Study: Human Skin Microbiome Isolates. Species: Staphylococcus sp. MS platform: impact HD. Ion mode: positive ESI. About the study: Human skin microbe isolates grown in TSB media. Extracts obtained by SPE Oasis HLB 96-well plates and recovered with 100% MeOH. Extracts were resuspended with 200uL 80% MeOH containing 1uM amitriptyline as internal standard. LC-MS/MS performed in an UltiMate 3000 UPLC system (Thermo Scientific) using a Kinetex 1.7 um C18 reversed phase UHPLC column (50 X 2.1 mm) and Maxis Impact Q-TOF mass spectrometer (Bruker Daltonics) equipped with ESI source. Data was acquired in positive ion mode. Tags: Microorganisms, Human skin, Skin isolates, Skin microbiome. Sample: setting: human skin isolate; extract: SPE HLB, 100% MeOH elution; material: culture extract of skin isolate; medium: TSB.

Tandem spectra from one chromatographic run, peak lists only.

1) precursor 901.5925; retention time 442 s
901.5921  100; 645.3484  5; 659.3589  4; 194.9783  2; 405.1177  1; 647.3498  1; 299.2431  1; 538.4880  1

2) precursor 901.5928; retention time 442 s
901.5911  100; 645.3430  6; 299.2433  2; 646.3555  2; 659.3596  2; 617.3174  2; 660.3679  2; 538.4861  1; 537.4828  1; 687.3894  1; 313.2648  1; 145.0236  1; 405.1258  1

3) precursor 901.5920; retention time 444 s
901.5893  100; 645.3461  5; 617.3192  3; 659.3644  3; 687.3970  1; 194.9813  1; 899.7905  1; 647.3435  1

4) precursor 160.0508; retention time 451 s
130.0364  100; 160.0507  31; 143.0444  21; 132.0524  19; 117.0275  16; 115.0233  13; 142.0413  9; 131.0432  9; 120.0235  5; 116.0186  4

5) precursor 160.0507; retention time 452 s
130.0363  100; 160.0491  35; 143.0458  30; 117.0250  22; 132.0513  21; 115.0233  18; 131.0396  9; 142.0381  6; 158.0342  5; 103.0256  4

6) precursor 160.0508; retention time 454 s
130.0360  100; 160.0500  67; 143.0453  30; 132.0513  30; 115.0226  24; 117.0263  16; 131.0403  12; 105.0397  7; 133.0543  6; 118.0326  6; 103.0217  5

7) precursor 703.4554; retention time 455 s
703.4548  100; 194.9819  94; 509.4542  21; 701.4614  7; 531.4426  7; 701.3913  6; 510.4564  6; 284.9999  6; 437.1911  5; 671.3881  5; 355.0610  5; 109.0695  4; 195.9849  4; 475.2359  4; 223.0461  4

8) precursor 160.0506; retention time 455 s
130.0361  100; 132.0523  30; 160.0507  29; 143.0460  28; 115.0222  20; 117.0245  14; 142.0387  11; 131.0410  6; 120.0253  4

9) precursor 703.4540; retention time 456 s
703.4589  100; 194.9805  77; 509.4512  33; 701.4303  10; 701.3892  10; 355.0553  6; 371.1526  5; 437.1906  5; 495.2542  4; 356.0587  4; 223.0410  4

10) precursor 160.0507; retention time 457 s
130.0362  100; 143.0455  26; 160.0503  24; 115.0249  22; 132.0526  21; 117.0275  13

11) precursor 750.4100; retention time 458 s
709.3822  100; 711.3828  54; 710.3866  47; 712.3893  13

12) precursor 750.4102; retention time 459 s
709.3822  100; 711.3834  58; 710.3843  48; 712.3881  22

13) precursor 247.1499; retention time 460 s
124.0570  100; 148.0606  24; 165.0888  11; 154.0478  8; 107.0289  5; 120.0514  4; 125.0595  4

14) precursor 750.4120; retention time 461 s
709.3823  100; 711.3851  62; 710.3884  49; 712.3819  19; 713.3936  5

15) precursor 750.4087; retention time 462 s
709.3831  100; 711.3829  56; 710.3854  41; 712.3848  24

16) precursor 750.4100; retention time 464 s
709.3826  100; 711.3833  58; 710.3874  42; 712.3776  21

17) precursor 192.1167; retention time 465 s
105.0369  100; 103.0210  21; 79.0187  14; 95.0133  5; 91.0174  5; 107.0166  4

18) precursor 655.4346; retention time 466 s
460.2896  100; 655.4337  98; 445.2654  44; 461.2949  30; 283.2465  20; 244.1143  16; 311.2828  12; 269.2320  11; 297.2651  9; 417.2324  7; 446.2731  6; 537.4764  6; 245.1142  6; 284.2545  5; 298.2713  5; 209.0608  4

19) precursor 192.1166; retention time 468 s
105.0372  100; 103.0207  20; 79.0176  19; 91.0199  9; 106.0422  9; 77.0017  8; 105.0105  5; 135.0149  4

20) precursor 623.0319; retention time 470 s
540.0037  100; 623.0314  80; 477.9851  42; 558.0150  36; 475.9892  27; 393.9633  24; 455.9828  20; 413.9690  18; 415.9651  15; 331.9443  14; 541.0055  10; 351.9492  9; 289.9291  8; 457.9781  7; 290.9158  6; 333.9385  5; 352.9374  5; 395.9592  4; 291.9250  4; 287.9337  4; 329.9506  4

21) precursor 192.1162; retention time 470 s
105.0373  100; 103.0205  17; 79.0174  14; 91.0194  5; 106.0387  5

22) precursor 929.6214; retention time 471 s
929.6215  100; 645.3543  7; 687.3920  3; 300.2516  3

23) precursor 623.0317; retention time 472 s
540.0029  100; 623.0311  81; 477.9848  37; 558.0153  35; 475.9906  26; 393.9630  25; 455.9829  20; 413.9690  16; 415.9661  15; 351.9506  12; 331.9427  11; 541.0037  10; 289.9281  8; 457.9812  6; 287.9356  5; 269.9195  5; 291.9264  5; 333.9365  4; 352.9331  4

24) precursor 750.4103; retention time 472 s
709.3815  100; 711.3820  59; 710.3867  51; 712.3860  17; 713.3853  5

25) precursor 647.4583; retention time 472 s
647.4589  100; 347.1654  16; 441.2863  15; 608.4216  11; 291.1016  9; 385.2184  9; 147.0907  8; 591.3918  5; 348.1689  5; 442.2877  5; 189.1390  3; 609.4285  3; 235.0327  2; 592.3924  2; 194.9830  2; 292.1046  2; 535.3343  2; 645.3264  2

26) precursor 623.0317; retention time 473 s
540.0041  100; 623.0310  78; 477.9847  43; 558.0165  31; 393.9628  26; 475.9901  23; 455.9832  22; 415.9656  17; 413.9710  16; 331.9449  12; 541.0070  11; 289.9295  9; 457.9770  9; 351.9534  7; 287.9334  6; 290.9131  6; 269.9214  5; 311.9352  5; 373.9575  5; 353.9459  5; 291.9262  5; 333.9399  4

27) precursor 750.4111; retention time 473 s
709.3823  100; 711.3846  57; 710.3864  49; 712.3845  21

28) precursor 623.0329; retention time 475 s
540.0047  100; 623.0316  78; 558.0145  38; 477.9851  37; 393.9637  25; 475.9908  23; 455.9818  20; 413.9692  15; 415.9670  15; 351.9501  14; 331.9424  13; 289.9306  11; 395.9586  7; 457.9780  7; 329.9478  7; 541.0090  7; 125.9614  6; 311.9348  6; 353.9452  6; 287.9344  5; 290.9146  5; 291.9266  5; 269.9226  5; 373.9594  5; 333.9354  4; 352.9320  4

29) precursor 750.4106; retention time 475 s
709.3835  100; 711.3828  56; 710.3853  49; 712.3846  20

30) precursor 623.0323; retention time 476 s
540.0037  100; 623.0313  74; 477.9849  40; 558.0159  31; 393.9624  25; 475.9881  23; 413.9705  19; 455.9815  19; 415.9650  15; 331.9439  12; 541.0095  9; 457.9772  9; 351.9491  7; 289.9303  7; 269.9225  6; 290.9125  5; 353.9454  4; 329.9451  4; 291.9250  4; 395.9561  4
